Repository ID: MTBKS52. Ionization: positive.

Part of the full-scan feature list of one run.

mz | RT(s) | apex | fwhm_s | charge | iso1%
185.114 | 1004 | 1.1e1 | 5 | - | -
588.545 | 1004 | 6.2e1 | 5 | - | -
570.584 | 1004 | 3.6e1 | 6 | - | -
657.594 | 1004 | 2.7e1 | 6 | - | -
533.480 | 1004 | 2.5e1 | 6 | - | -
678.687 | 1005 | 4.0e1 | 4 | - | -
700.657 | 1005 | 3.7e1 | 9 | - | -
627.541 | 1005 | 2.6e1 | 5 | - | -
524.506 | 1005 | 6.6e1 | 7 | - | -
607.585 | 1005 | 6.0e1 | 18 | - | -
652.653 | 1005 | 5.1e1 | 6 | - | -
619.590 | 1005 | 5.1e1 | 9 | - | -
631.582 | 1005 | 4.3e1 | 10 | - | -
537.502 | 1005 | 3.6e1 | 5 | - | -
535.480 | 1005 | 3.5e1 | 6 | - | -
702.854 | 1005 | 3.2e1 | 10 | - | -
514.533 | 1005 | 2.8e1 | 6 | - | -
523.491 | 1005 | 2.7e1 | 5 | - | -
583.475 | 1005 | 1.5e1 | 3 | - | -
503.423 | 1005 | 1.3e1 | 4 | - | -
327.254 | 1005 | 1.2e1 | 6 | - | -
688.664 | 1006 | 4.6e1 | 5 | - | -
566.885 | 1006 | 4.6e1 | 8 | - | -
508.474 | 1006 | 3.4e1 | 5 | - | -
542.550 | 1006 | 2.5e1 | 3 | - | -
457.320 | 1006 | 1.2e1 | 6 | - | -
563.529 | 1006 | 4.4e1 | 4 | - | -
493.456 | 1006 | 2.1e1 | 8 | - | -
540.539 | 1007 | 7.1e1 | 19 | - | -
595.591 | 1007 | 4.9e1 | 6 | - | -
612.622 | 1007 | 2.9e1 | 5 | - | -
734.783 | 1007 | 2.5e1 | 6 | - | -
685.658 | 1007 | 1.6e1 | 3 | - | -
664.667 | 1007 | 5.8e1 | 13 | - | -
574.529 | 1007 | 4.8e1 | 6 | - | -
623.603 | 1007 | 4.4e1 | 3 | - | -
583.588 | 1007 | 3.8e1 | 13 | - | -
673.621 | 1007 | 3.1e1 | 7 | - | -
146.981 | 1007 | 3.1e1 | 4 | - | -
684.637 | 1007 | 3.1e1 | 4 | - | -
809.830 | 1007 | 1.4e1 | 5 | - | -
562.519 | 1008 | 6.4e1 | 4 | - | -
647.627 | 1008 | 4.4e1 | 4 | - | -
643.580 | 1008 | 3.7e1 | 7 | - | -
685.424 | 1008 | 2.2e1 | 7 | - | -
713.677 | 1008 | 1.7e1 | 5 | - | -
724.665 | 1008 | 1.4e1 | 6 | - | -
616.568 | 1008 | 7.2e1 | 16 | - | -
265.962 | 1008 | 6.5e1 | 4 | - | -
522.502 | 1008 | 5.5e1 | 7 | - | -
628.580 | 1008 | 4.4e1 | 6 | - | -
656.586 | 1008 | 4.2e1 | 5 | - | -
704.687 | 1008 | 3.8e1 | 4 | - | -
601.533 | 1008 | 3.7e1 | 16 | - | -
494.461 | 1008 | 3.5e1 | 10 | - | -
541.549 | 1008 | 3.0e1 | 6 | - | -
726.666 | 1008 | 2.1e1 | 5 | - | -
500.504 | 1008 | 2.0e1 | 6 | - | -
537.904 | 1008 | 1.8e1 | 10 | - | -
497.480 | 1008 | 1.5e1 | 4 | - | -
602.561 | 1009 | 7.0e1 | 16 | - | -
649.633 | 1009 | 4.2e1 | 8 | - | -
558.491 | 1009 | 2.9e1 | 8 | - | -
627.557 | 1009 | 2.4e1 | 4 | - | -
624.630 | 1009 | 6.5e1 | 7 | - | -
588.540 | 1009 | 5.8e1 | 5 | - | -
621.613 | 1009 | 5.1e1 | 4 | - | -
642.591 | 1009 | 4.6e1 | 7 | - | -
659.617 | 1009 | 3.9e1 | 15 | - | -
693.688 | 1009 | 2.6e1 | 12 | - | -
746.762 | 1009 | 2.0e1 | 3 | - | -
756.724 | 1009 | 1.4e1 | 4 | - | -
543.459 | 1009 | 1.3e1 | 4 | - | -
553.536 | 1010 | 4.5e1 | 6 | - | -
577.550 | 1010 | 4.3e1 | 5 | - | -
508.484 | 1010 | 4.2e1 | 13 | - | -
528.532 | 1010 | 2.4e1 | 9 | - | -
726.679 | 1010 | 2.3e1 | 5 | - | -
129.985 | 1010 | 2.2e1 | 5 | - | -
326.869 | 1010 | 1.8e1 | 5 | - | -
593.576 | 1010 | 6.5e1 | 7 | - | -
406.327 | 1010 | 5.6e1 | 5 | - | -
563.523 | 1010 | 4.9e1 | 13 | - | -
654.600 | 1010 | 4.3e1 | 4 | - | -
694.682 | 1010 | 3.5e1 | 6 | - | -
739.482 | 1010 | 2.4e1 | 3 | - | -
111.019 | 1010 | 1.6e1 | 4 | - | -
602.551 | 1011 | 6.9e1 | 5 | - | -
158.962 | 1011 | 6.6e1 | 4 | - | -
581.577 | 1011 | 4.6e1 | 13 | - | -
498.500 | 1011 | 4.2e1 | 4 | - | -
556.570 | 1011 | 3.9e1 | 7 | - | -
716.700 | 1011 | 3.6e1 | 15 | - | -
415.270 | 1011 | 3.1e1 | 4 | - | -
507.448 | 1011 | 2.1e1 | 6 | - | -
610.625 | 1011 | 6.9e1 | 7 | - | -
562.524 | 1011 | 6.8e1 | 6 | - | -
536.509 | 1011 | 6.4e1 | 4 | - | -
652.660 | 1011 | 5.8e1 | 7 | - | -
688.671 | 1011 | 5.1e1 | 6 | - | -
537.516 | 1011 | 3.9e1 | 4 | - | -
544.482 | 1011 | 2.7e1 | 11 | - | -
518.465 | 1011 | 2.7e1 | 10 | - | -
732.736 | 1011 | 2.6e1 | 5 | - | -
672.629 | 1012 | 5.2e1 | 13 | - | -
520.481 | 1012 | 4.1e1 | 14 | - | -
407.327 | 1012 | 2.1e1 | 7 | - | -
505.433 | 1012 | 1.9e1 | 4 | - | -
597.590 | 1012 | 5.5e1 | 5 | - | -
658.621 | 1012 | 5.0e1 | 3 | - | -
656.608 | 1012 | 4.2e1 | 6 | - | -
539.530 | 1013 | 4.8e1 | 12 | - | -
645.611 | 1013 | 3.8e1 | 6 | - | -
584.603 | 1013 | 3.5e1 | 5 | - | -
443.324 | 1013 | 3.2e1 | 10 | - | -
611.632 | 1013 | 2.8e1 | 4 | - | -
509.477 | 1013 | 2.5e1 | 5 | - | -
671.610 | 1013 | 2.3e1 | 10 | - | -
505.442 | 1013 | 1.9e1 | 4 | - | -
485.358 | 1013 | 1.8e1 | 4 | - | -
526.521 | 1013 | 5.5e1 | 12 | - | -
609.608 | 1013 | 5.4e1 | 6 | - | -
566.878 | 1013 | 4.3e1 | 8 | - | -
535.490 | 1013 | 3.6e1 | 5 | - | -
511.500 | 1013 | 2.7e1 | 6 | - | -
427.290 | 1013 | 2.6e1 | 4 | - | -
742.678 | 1013 | 1.7e1 | 4 | - | -
486.485 | 1013 | 1.5e1 | 11 | - | -
660.632 | 1014 | 7.3e1 | 11 | - | -
642.592 | 1014 | 4.4e1 | 4 | - | -
598.626 | 1014 | 4.0e1 | 5 | - | -
497.484 | 1014 | 1.8e1 | 6 | - | -
466.423 | 1014 | 1.8e1 | 5 | - | -
136.019 | 1014 | 1.6e1 | 9 | - | -
115.085 | 1014 | 6.5e1 | 45 | - | -
583.589 | 1014 | 4.6e1 | 3 | - | -
546.490 | 1014 | 4.2e1 | 5 | - | -
469.921 | 1014 | 2.8e1 | 11 | - | -
593.564 | 1015 | 6.0e1 | 6 | - | -
265.964 | 1015 | 5.9e1 | 7 | - | -
541.113 | 1015 | 5.8e1 | 5 | - | -
534.502 | 1015 | 4.9e1 | 7 | - | -
651.650 | 1015 | 4.2e1 | 5 | - | -
542.114 | 1015 | 3.7e1 | 3 | - | -
500.512 | 1015 | 2.9e1 | 6 | - | -
655.570 | 1015 | 2.2e1 | 5 | - | -
666.679 | 1015 | 5.9e1 | 6 | - | -
607.594 | 1015 | 5.7e1 | 6 | - | -
567.561 | 1015 | 5.1e1 | 7 | - | -
579.565 | 1015 | 4.9e1 | 5 | - | -
538.162 | 1015 | 3.9e1 | 5 | - | -
706.717 | 1015 | 2.9e1 | 4 | - | -
533.485 | 1015 | 2.9e1 | 8 | - | -
543.110 | 1015 | 2.5e1 | 4 | - | -
391.276 | 1015 | 2.5e1 | 5 | - | -
550.177 | 1015 | 2.4e1 | 4 | - | -
692.693 | 1016 | 5.3e1 | 4 | - | -
628.570 | 1016 | 5.2e1 | 9 | - | -
551.531 | 1016 | 4.4e1 | 3 | - | -
506.466 | 1016 | 3.8e1 | 4 | - | -
663.475 | 1016 | 2.4e1 | 6 | - | -
478.438 | 1016 | 2.3e1 | 3 | - | -
129.986 | 1016 | 2.2e1 | 3 | - | -
742.709 | 1016 | 1.7e1 | 4 | - | -
673.869 | 1016 | 1.6e1 | 4 | - | -
105.955 | 1016 | 1.2e1 | 8 | - | -
660.642 | 1016 | 6.2e1 | 6 | - | -
658.614 | 1016 | 5.6e1 | 5 | - | -
565.537 | 1016 | 5.4e1 | 10 | - | -
603.556 | 1016 | 4.7e1 | 9 | - | -
619.593 | 1016 | 4.6e1 | 5 | - | -
553.547 | 1016 | 4.3e1 | 9 | - | -
566.891 | 1016 | 4.2e1 | 4 | - | -
587.529 | 1016 | 3.1e1 | 3 | - | -
543.457 | 1016 | 2.0e1 | 4 | - | -
509.471 | 1016 | 1.9e1 | 3 | - | -
549.503 | 1017 | 3.9e1 | 5 | - | -
597.605 | 1017 | 3.9e1 | 8 | - | -
702.861 | 1017 | 3.0e1 | 5 | - | -
542.552 | 1017 | 2.9e1 | 5 | - | -
695.602 | 1017 | 1.2e1 | 3 | - | -
575.517 | 1017 | 4.1e1 | 9 | - | -
661.636 | 1017 | 3.5e1 | 8 | - | -
716.686 | 1017 | 3.1e1 | 6 | - | -
627.541 | 1017 | 3.0e1 | 4 | - | -
703.686 | 1017 | 2.6e1 | 5 | - | -
143.066 | 1017 | 2.2e1 | 10 | - | -
701.656 | 1017 | 1.9e1 | 3 | - | -
769.487 | 1018 | 5.8e1 | 4 | - | -
589.531 | 1018 | 3.8e1 | 7 | - | -
714.677 | 1018 | 2.6e1 | 5 | - | -
673.638 | 1018 | 2.4e1 | 5 | - | -
102.087 | 1018 | 2.0e1 | 9 | - | -
695.724 | 1018 | 2.0e1 | 5 | - | -
362.924 | 1018 | 7.4e1 | 15 | - | -
638.635 | 1018 | 6.7e1 | 4 | - | -
645.605 | 1018 | 3.9e1 | 5 | - | -
718.700 | 1018 | 3.2e1 | 11 | - | -
663.656 | 1018 | 3.2e1 | 4 | - | -
612.524 | 1018 | 2.8e1 | 5 | - | -
593.576 | 1019 | 6.1e1 | 3 | - | -
591.554 | 1019 | 4.4e1 | 5 | - | -
659.611 | 1019 | 4.4e1 | 11 | - | -
649.631 | 1019 | 4.1e1 | 4 | - | -
355.282 | 1019 | 1.9e1 | 5 | - | -
660.633 | 1019 | 6.0e1 | 4 | - | -
615.522 | 1019 | 4.2e1 | 5 | - | -
659.635 | 1019 | 2.5e1 | 5 | - | -
601.543 | 1020 | 4.2e1 | 7 | - | -
684.637 | 1020 | 3.1e1 | 5 | - | -
650.635 | 1021 | 6.2e1 | 3 | - | -
699.651 | 1021 | 2.7e1 | 5 | - | -
303.301 | 1021 | 7.1e1 | 4 | - | -
1163.503 | 1021 | 7.0e1 | 3 | - | -
1367.462 | 1021 | 1.7e1 | 3 | - | -
685.434 | 1022 | 6.1e1 | 6 | - | -
1898.162 | 1022 | 5.5e1 | 4 | - | -
927.475 | 1022 | 3.6e1 | 5 | - | -
511.496 | 1022 | 2.7e1 | 11 | - | -
1965.103 | 1022 | 2.7e1 | 4 | - | -
507.464 | 1022 | 2.5e1 | 2 | - | -
744.736 | 1022 | 2.1e1 | 5 | - | -
690.678 | 1023 | 5.6e1 | 10 | - | -
1299.482 | 1023 | 3.0e1 | 3 | - | -
494.469 | 1023 | 3.0e1 | 5 | - | -
533.466 | 1023 | 2.8e1 | 3 | - | -
1263.434 | 1023 | 1.7e1 | 4 | - | -
526.530 | 1023 | 6.0e1 | 10 | - | -
635.628 | 1023 | 5.1e1 | 4 | - | -
995.511 | 1023 | 5.0e1 | 8 | - | -
591.566 | 1023 | 4.9e1 | 4 | - | -
670.620 | 1023 | 4.5e1 | 15 | - | -
663.633 | 1023 | 4.3e1 | 5 | - | -
702.664 | 1023 | 4.2e1 | 5 | - | -
687.634 | 1023 | 2.9e1 | 3 | - | -
579.560 | 1024 | 7.0e1 | 7 | - | -
565.534 | 1024 | 6.7e1 | 7 | - | -
916.460 | 1024 | 5.4e1 | 8 | - | -
532.480 | 1024 | 4.7e1 | 16 | - | -
549.510 | 1024 | 4.6e1 | 4 | - | -
718.711 | 1024 | 4.6e1 | 4 | - | -
570.585 | 1024 | 4.5e1 | 12 | - | -
587.526 | 1024 | 3.9e1 | 8 | - | -
487.365 | 1024 | 3.6e1 | 6 | - | -
949.496 | 1024 | 3.3e1 | 8 | - | -
1134.530 | 1024 | 3.3e1 | 4 | - | -
730.696 | 1024 | 3.3e1 | 4 | - | -
909.458 | 1024 | 2.6e1 | 6 | - | -
1045.550 | 1024 | 2.1e1 | 5 | - | -
917.445 | 1024 | 1.5e1 | 3 | - | -
1001.496 | 1024 | 7.3e1 | 10 | - | -
574.527 | 1024 | 7.1e1 | 17 | - | -
553.538 | 1024 | 5.2e1 | 7 | - | -
157.081 | 1024 | 5.0e1 | 14 | - | -
704.691 | 1024 | 4.7e1 | 6 | - | -
927.490 | 1024 | 4.7e1 | 7 | - | -
611.624 | 1024 | 4.6e1 | 11 | - | -
680.693 | 1024 | 4.4e1 | 9 | - | -
897.446 | 1024 | 4.1e1 | 4 | - | -
689.658 | 1024 | 3.7e1 | 6 | - | -
523.491 | 1024 | 3.6e1 | 10 | - | -
542.557 | 1024 | 3.6e1 | 7 | - | -
541.543 | 1024 | 2.8e1 | 9 | - | -
708.713 | 1024 | 2.7e1 | 4 | - | -
907.482 | 1024 | 2.4e1 | 4 | - | -
504.438 | 1024 | 2.3e1 | 8 | - | -
591.558 | 1025 | 7.3e1 | 7 | - | -
928.537 | 1025 | 6.4e1 | 6 | - | -
508.487 | 1025 | 5.8e1 | 8 | - | -
921.442 | 1025 | 5.5e1 | 9 | 1 | 67
887.440 | 1025 | 5.2e1 | 5 | - | -
393.298 | 1025 | 4.7e1 | 12 | - | -
1007.545 | 1025 | 4.5e1 | 6 | 1 | 43
506.462 | 1025 | 4.5e1 | 9 | - | -
1231.510 | 1025 | 4.3e1 | 9 | - | -
1030.547 | 1025 | 4.3e1 | 8 | - | -
589.528 | 1025 | 4.2e1 | 3 | - | -
671.624 | 1025 | 2.6e1 | 5 | - | -
910.479 | 1025 | 2.2e1 | 3 | - | -
672.632 | 1025 | 6.1e1 | 6 | - | -
663.646 | 1025 | 5.2e1 | 13 | - | -
1002.526 | 1025 | 5.0e1 | 4 | - | -
406.330 | 1025 | 4.3e1 | 6 | - | -
684.628 | 1025 | 4.1e1 | 3 | - | -
716.686 | 1025 | 4.0e1 | 6 | - | -
497.477 | 1025 | 2.6e1 | 6 | - | -
628.573 | 1026 | 6.5e1 | 4 | - | -
688.648 | 1026 | 6.4e1 | 4 | - | -
700.660 | 1026 | 3.9e1 | 5 | - | -
827.383 | 1026 | 3.4e1 | 6 | - | -
1044.526 | 1026 | 2.6e1 | 4 | - | -
1069.474 | 1026 | 2.1e1 | 7 | - | -
143.066 | 1026 | 1.9e1 | 9 | - | -
512.503 | 1026 | 5.4e1 | 6 | - | -
651.658 | 1026 | 4.3e1 | 5 | - | -
547.482 | 1026 | 3.9e1 | 6 | - | -
728.687 | 1026 | 3.3e1 | 6 | - | -
399.299 | 1026 | 3.1e1 | 7 | - | -
719.714 | 1026 | 2.6e1 | 5 | - | -
478.424 | 1026 | 2.1e1 | 6 | - | -
516.438 | 1026 | 2.0e1 | 7 | - | -
621.601 | 1027 | 7.4e1 | 9 | - | -
534.494 | 1027 | 6.6e1 | 19 | - | -
553.546 | 1027 | 6.5e1 | 16 | - | -
887.460 | 1027 | 4.8e1 | 6 | - | -
482.456 | 1027 | 4.3e1 | 7 | - | -
558.496 | 1027 | 3.7e1 | 5 | - | -
484.485 | 1027 | 3.4e1 | 6 | - | -
795.513 | 1027 | 2.0e1 | 4 | - | -
906.814 | 1027 | 1.9e1 | 4 | - | -
586.520 | 1027 | 5.3e1 | 4 | - | -
597.614 | 1027 | 4.7e1 | 8 | - | -
575.519 | 1027 | 4.3e1 | 4 | - | -
626.544 | 1027 | 4.2e1 | 4 | - | -
703.693 | 1027 | 3.6e1 | 3 | - | -
544.475 | 1027 | 2.9e1 | 6 | - | -
545.473 | 1027 | 2.7e1 | 6 | - | -
421.325 | 1028 | 6.7e1 | 3 | - | -
567.565 | 1028 | 6.5e1 | 4 | - | -
649.625 | 1028 | 6.3e1 | 6 | - | -
603.551 | 1028 | 6.2e1 | 5 | - | -
546.491 | 1028 | 5.8e1 | 8 | - | -
704.680 | 1028 | 5.2e1 | 7 | - | -
563.531 | 1028 | 4.9e1 | 8 | - | -
537.510 | 1028 | 4.7e1 | 6 | - | -
629.567 | 1028 | 4.5e1 | 13 | - | -
561.503 | 1028 | 4.5e1 | 5 | - | -
718.701 | 1028 | 4.3e1 | 4 | - | -
1002.503 | 1028 | 3.3e1 | 4 | - | -
855.465 | 1028 | 3.3e1 | 5 | - | -
492.450 | 1028 | 3.2e1 | 5 | - | -
519.454 | 1028 | 2.8e1 | 6 | - | -
520.480 | 1028 | 6.4e1 | 11 | - | -
572.511 | 1028 | 5.8e1 | 5 | - | -
541.530 | 1028 | 3.6e1 | 8 | - | -
696.629 | 1028 | 3.4e1 | 3 | - | -
663.457 | 1028 | 2.6e1 | 4 | - | -
621.608 | 1029 | 7.2e1 | 7 | - | -
614.548 | 1029 | 7.0e1 | 4 | - | -
579.549 | 1029 | 6.9e1 | 5 | - | -
600.546 | 1029 | 6.4e1 | 7 | - | -
601.539 | 1029 | 5.3e1 | 9 | - | -
498.895 | 1029 | 5.2e1 | 8 | - | -
661.643 | 1029 | 5.0e1 | 9 | - | -
521.474 | 1029 | 3.3e1 | 7 | - | -
514.530 | 1029 | 2.8e1 | 5 | - | -
641.558 | 1029 | 2.7e1 | 6 | - | -
509.484 | 1029 | 2.5e1 | 5 | - | -
707.717 | 1029 | 2.5e1 | 5 | - | -
535.492 | 1029 | 4.6e1 | 6 | - | -
626.642 | 1029 | 4.6e1 | 4 | - | -
627.557 | 1029 | 4.5e1 | 4 | - | -
527.520 | 1029 | 4.1e1 | 3 | - | -
518.476 | 1029 | 3.0e1 | 5 | - | -
103.958 | 1029 | 2.0e1 | 3 | - | -
766.705 | 1029 | 1.8e1 | 4 | - | -
642.587 | 1030 | 6.0e1 | 24 | - | -
565.548 | 1030 | 5.6e1 | 3 | - | -
547.490 | 1030 | 4.1e1 | 4 | - | -
694.686 | 1030 | 5.6e1 | 5 | - | -
719.705 | 1030 | 2.1e1 | 4 | - | -
407.329 | 1030 | 1.7e1 | 4 | - | -
607.591 | 1031 | 7.4e1 | 5 | - | -
526.517 | 1031 | 6.9e1 | 4 | - | -
567.548 | 1031 | 6.5e1 | 4 | - | -
510.492 | 1031 | 6.4e1 | 11 | - | -
589.537 | 1031 | 5.9e1 | 14 | - | -
525.503 | 1031 | 4.7e1 | 6 | - | -
597.607 | 1031 | 4.6e1 | 10 | - | -
671.621 | 1031 | 3.7e1 | 5 | - | -
494.460 | 1031 | 3.2e1 | 6 | - | -
327.241 | 1031 | 1.9e1 | 4 | - | -
600.533 | 1031 | 7.1e1 | 10 | - | -
468.445 | 1031 | 2.2e1 | 6 | - | -
772.767 | 1031 | 1.8e1 | 4 | - | -
560.510 | 1032 | 7.3e1 | 20 | - | -
684.640 | 1032 | 4.4e1 | 7 | - | -
730.702 | 1032 | 3.5e1 | 4 | - | -
401.933 | 1032 | 2.5e1 | 5 | - | -
870.787 | 1032 | 2.3e1 | 5 | - | -
468.449 | 1032 | 2.2e1 | 6 | - | -
673.886 | 1032 | 1.9e1 | 4 | - | -
718.716 | 1032 | 4.1e1 | 3 | - | -
712.664 | 1032 | 3.7e1 | 8 | - | -
544.467 | 1032 | 3.7e1 | 5 | - | -
720.714 | 1032 | 3.5e1 | 5 | - | -
527.534 | 1032 | 2.5e1 | 8 | - | -
906.816 | 1032 | 2.5e1 | 4 | - | -
105.957 | 1032 | 1.9e1 | 5 | - | -
369.288 | 1032 | 1.7e1 | 5 | - | -
633.593 | 1033 | 7.0e1 | 4 | - | -
628.570 | 1033 | 6.8e1 | 8 | - | -
706.697 | 1033 | 5.3e1 | 16 | - | -
675.641 | 1033 | 4.9e1 | 8 | - | -
586.521 | 1033 | 4.7e1 | 2 | - | -
670.606 | 1033 | 4.6e1 | 7 | - | -
530.454 | 1033 | 2.8e1 | 4 | - | -
627.569 | 1034 | 4.3e1 | 5 | - | -
542.559 | 1034 | 3.8e1 | 5 | - | -
498.498 | 1034 | 3.2e1 | 5 | - | -
